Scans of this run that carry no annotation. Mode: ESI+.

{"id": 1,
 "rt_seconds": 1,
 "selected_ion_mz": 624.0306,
 "mass_to_charge": [622.0283, 540.0056, 558.0144, 477.9883, 624.0328, 455.9846, 393.9699, 475.9926, 413.9789],
 "y": [1.00, 0.14, 0.05, 0.04, 0.03, 0.02, 0.02, 0.02, 0.02]}

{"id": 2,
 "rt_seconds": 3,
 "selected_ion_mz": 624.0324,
 "mass_to_charge": [622.0291, 540.0049, 477.9877, 558.0146, 455.9849, 475.9901, 393.9686, 624.0319, 415.9695],
 "y": [1.00, 0.15, 0.06, 0.05, 0.03, 0.03, 0.03, 0.03, 0.02]}

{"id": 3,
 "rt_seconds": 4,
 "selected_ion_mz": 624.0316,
 "mass_to_charge": [622.0284, 540.0055, 477.9863, 558.0154, 393.9688, 475.9930, 624.0310, 455.9841, 331.9500, 541.0104, 413.9769, 415.9720],
 "y": [1.00, 0.11, 0.05, 0.05, 0.04, 0.03, 0.03, 0.03, 0.02, 0.02, 0.02, 0.02]}

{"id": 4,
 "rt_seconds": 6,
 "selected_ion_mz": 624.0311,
 "mass_to_charge": [622.0281, 540.0056, 558.0142, 477.9870, 393.9693, 455.9873, 475.9923, 413.9734, 624.0337, 415.9714, 331.9519],
 "y": [1.00, 0.12, 0.05, 0.05, 0.03, 0.03, 0.03, 0.02, 0.02, 0.02, 0.02]}

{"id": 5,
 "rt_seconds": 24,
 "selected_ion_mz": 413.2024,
 "mass_to_charge": [187.1070, 199.1078, 137.0443, 227.1003, 181.0961, 200.1093, 209.0887, 188.1088, 110.0704, 129.0985, 175.1177, 152.0567, 102.0527, 147.0723, 130.0480, 183.0730, 136.0705, 210.0917, 132.0982, 130.0840, 255.1384, 240.1447, 172.0811, 213.0841, 155.0843, 185.0928, 159.0739, 147.1117, 290.1483, 300.0456, 138.0455, 208.9731, 153.0406, 301.1855, 148.0706, 298.1425],
 "y": [1.00, 0.43, 0.24, 0.16, 0.13, 0.13, 0.11, 0.10, 0.09, 0.08, 0.06, 0.05, 0.05, 0.05, 0.05, 0.04, 0.04, 0.04, 0.04, 0.04, 0.04, 0.04, 0.03, 0.03, 0.03, 0.03, 0.03, 0.03, 0.03, 0.03, 0.03, 0.03, 0.03, 0.03, 0.03, 0.03]}

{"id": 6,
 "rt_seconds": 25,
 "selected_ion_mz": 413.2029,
 "mass_to_charge": [187.1064, 199.1067, 227.0996, 181.0970, 188.1095, 137.0457, 147.1095, 209.0923, 244.1631, 298.1425, 155.0810, 126.0530, 200.1070, 190.0927, 136.0734, 228.1431, 341.1805, 152.0566, 185.0957, 156.0754, 317.2181, 165.0534, 195.0755, 170.0567, 129.1020, 301.1884, 197.1298, 152.0763, 268.1267, 286.1496, 316.2158, 136.0595, 136.0650, 153.0441, 157.1088, 251.1264],
 "y": [1.00, 0.33, 0.16, 0.13, 0.13, 0.09, 0.09, 0.07, 0.07, 0.06, 0.06, 0.06, 0.06, 0.05, 0.05, 0.05, 0.05, 0.04, 0.04, 0.04, 0.04, 0.04, 0.04, 0.04, 0.04, 0.04, 0.03, 0.03, 0.03, 0.03, 0.03, 0.03, 0.03, 0.03, 0.03, 0.03]}

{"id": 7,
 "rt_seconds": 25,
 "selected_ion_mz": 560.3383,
 "mass_to_charge": [560.3343, 240.1330, 129.1013, 239.1488, 441.2851, 242.1499, 370.2407, 205.0945, 214.1537, 222.1231, 311.1716, 296.1577, 187.1061, 197.1282, 212.1378, 313.1890, 101.0698, 558.3385, 414.2326, 172.1403, 227.0953, 432.2449, 257.1579, 413.2836, 326.1390, 195.1160, 196.1476, 185.1244, 353.2174, 327.1885, 147.1076, 201.1228, 197.1637, 130.0935, 330.1300, 173.0890],
 "y": [1.00, 0.57, 0.40, 0.38, 0.30, 0.30, 0.29, 0.27, 0.26, 0.25, 0.25, 0.23, 0.22, 0.21, 0.20, 0.19, 0.19, 0.19, 0.18, 0.16, 0.16, 0.16, 0.15, 0.14, 0.14, 0.14, 0.14, 0.14, 0.14, 0.14, 0.13, 0.13, 0.13, 0.13, 0.12, 0.12]}

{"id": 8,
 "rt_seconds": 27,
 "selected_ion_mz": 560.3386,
 "mass_to_charge": [560.3388, 187.1060, 558.3035, 129.0990, 244.1597, 147.0765, 185.0914, 300.1284, 102.0552, 442.2787, 272.1704, 213.1279, 239.1510, 370.2442, 215.1579, 130.0852, 201.0893, 136.0596, 191.0996, 266.0726, 147.1124, 209.0923, 352.1991, 172.0708, 197.1246, 298.0941, 309.1528, 227.0683, 286.1781, 158.0926, 272.1244, 370.2107, 130.0484, 185.1342, 257.1602, 187.0638],
 "y": [1.00, 0.76, 0.60, 0.53, 0.45, 0.44, 0.43, 0.39, 0.38, 0.37, 0.37, 0.34, 0.34, 0.33, 0.31, 0.31, 0.30, 0.29, 0.29, 0.29, 0.27, 0.27, 0.26, 0.26, 0.26, 0.26, 0.26, 0.25, 0.25, 0.25, 0.25, 0.25, 0.24, 0.24, 0.24, 0.24]}

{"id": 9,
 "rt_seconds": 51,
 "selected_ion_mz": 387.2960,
 "mass_to_charge": [387.2947, 110.0697, 147.1107, 183.1475, 228.2031, 159.0769, 274.2143, 244.1608, 120.0806, 201.1211, 256.2032, 129.1013, 141.0977, 258.1444, 171.1111, 203.0988, 223.1529, 136.0738, 187.1084, 141.0638, 129.0632, 178.1344, 169.0564, 201.0886, 211.1257, 116.0686, 138.1256, 239.1115, 187.0682, 253.1191, 243.1296, 255.1451, 157.1306, 200.1400, 225.1271, 156.1470],
 "y": [1.00, 0.75, 0.52, 0.48, 0.39, 0.39, 0.38, 0.37, 0.32, 0.31, 0.28, 0.27, 0.25, 0.24, 0.24, 0.23, 0.23, 0.22, 0.21, 0.21, 0.21, 0.20, 0.19, 0.19, 0.19, 0.19, 0.18, 0.17, 0.17, 0.17, 0.17, 0.17, 0.17, 0.17, 0.17, 0.16]}

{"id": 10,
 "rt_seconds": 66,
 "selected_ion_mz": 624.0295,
 "mass_to_charge": [622.0280, 540.0063, 477.9885, 558.0146, 475.9931, 455.9840, 393.9707, 624.0303, 415.9733, 351.9591],
 "y": [1.00, 0.13, 0.07, 0.04, 0.04, 0.03, 0.03, 0.02, 0.02, 0.02]}

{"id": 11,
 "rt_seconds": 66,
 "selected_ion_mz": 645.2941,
 "mass_to_charge": [185.0902, 213.0854, 253.1308, 156.0763, 130.0845, 235.1183, 645.2908, 248.1605, 539.2535, 236.1240, 643.2480, 587.7746, 183.1472, 326.1653, 465.6943, 254.1280, 147.1091, 226.0791, 346.1239, 211.1457, 642.2422, 489.2735, 506.2428, 225.1156, 259.1004, 309.1237, 461.2054, 343.1942, 249.1213, 396.1530, 351.1483, 571.1963, 129.0984, 230.1487, 216.0977, 136.0718],
 "y": [1.00, 0.87, 0.58, 0.41, 0.37, 0.34, 0.32, 0.32, 0.30, 0.28, 0.27, 0.26, 0.26, 0.26, 0.25, 0.25, 0.24, 0.23, 0.22, 0.22, 0.21, 0.20, 0.20, 0.19, 0.19, 0.19, 0.18, 0.18, 0.17, 0.17, 0.17, 0.17, 0.17, 0.17, 0.16, 0.16]}

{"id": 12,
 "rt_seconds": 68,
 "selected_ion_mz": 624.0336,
 "mass_to_charge": [622.0290, 540.0045, 477.9866, 558.0153, 393.9698, 475.9942, 455.9852, 624.0339],
 "y": [1.00, 0.13, 0.05, 0.05, 0.04, 0.04, 0.03, 0.03]}

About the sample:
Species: Mus musculus
Acquired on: maXis
Preparation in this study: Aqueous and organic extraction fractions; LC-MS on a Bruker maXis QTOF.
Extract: aqueous
Project: Mouse dataset
